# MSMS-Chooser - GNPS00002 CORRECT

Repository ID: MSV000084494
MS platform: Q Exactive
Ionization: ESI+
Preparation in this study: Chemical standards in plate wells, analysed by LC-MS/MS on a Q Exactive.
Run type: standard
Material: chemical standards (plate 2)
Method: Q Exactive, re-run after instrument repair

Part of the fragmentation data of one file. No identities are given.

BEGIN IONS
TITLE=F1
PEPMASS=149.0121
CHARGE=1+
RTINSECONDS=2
56.9657 33
65.0394 36
84.9604 999
93.0341 26
93.0705 38
102.9708 201
105.0704 21
105.9353 26
105.9634 49
107.0860 26
120.9812 52
121.0287 188
121.0400 32
121.1016 31
123.9458 21
END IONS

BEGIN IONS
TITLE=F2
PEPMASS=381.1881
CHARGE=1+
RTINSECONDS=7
153.0527 27
187.0276 49
199.0279 49
199.0654 25
201.0442 24
205.0386 39
209.0788 32
225.0438 49
225.0739 28
231.0540 25
237.0737 29
239.0596 30
243.0545 34
263.1255 39
293.0994 29
307.1144 27
319.1889 61
349.1992 40
363.1486 47
363.1774 146
367.1793 28
381.1887 999
END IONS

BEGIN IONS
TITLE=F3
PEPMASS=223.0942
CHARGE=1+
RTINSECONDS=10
56.9655 81
70.9150 61
74.9180 62
81.0706 99
84.9605 141
95.0496 66
95.0861 67
123.0809 83
123.1171 103
131.0856 75
139.8434 66
145.0648 69
163.1119 91
177.0912 108
191.0666 64
193.8863 73
203.7679 67
207.2498 71
223.0943 999
END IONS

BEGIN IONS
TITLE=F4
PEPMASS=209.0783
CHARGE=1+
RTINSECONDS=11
56.9656 77
79.0549 52
81.0706 57
84.9604 74
93.0703 47
95.0862 45
107.0860 94
109.0651 74
119.0858 47
124.0352 43
131.0859 51
135.1174 47
139.0389 46
145.1014 76
149.0600 50
149.0965 86
153.0910 49
163.1119 47
167.1069 95
173.0966 50
191.1066 77
209.0787 999
END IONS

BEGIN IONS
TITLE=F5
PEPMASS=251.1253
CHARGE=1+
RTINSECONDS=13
52.9200 56
54.0645 47
81.0704 65
84.9604 121
89.9835 59
98.9848 143
106.1016 68
109.0530 57
109.1016 70
111.9729 57
112.1292 56
128.9038 65
134.9941 64
136.8928 60
153.0699 65
171.1820 66
193.0840 151
219.1357 81
251.1255 999
END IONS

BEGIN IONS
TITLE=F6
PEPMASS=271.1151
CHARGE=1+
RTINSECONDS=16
60.9091 241
69.0706 296
73.9639 256
84.9604 333
197.0791 656
241.9241 303
271.1154 999
END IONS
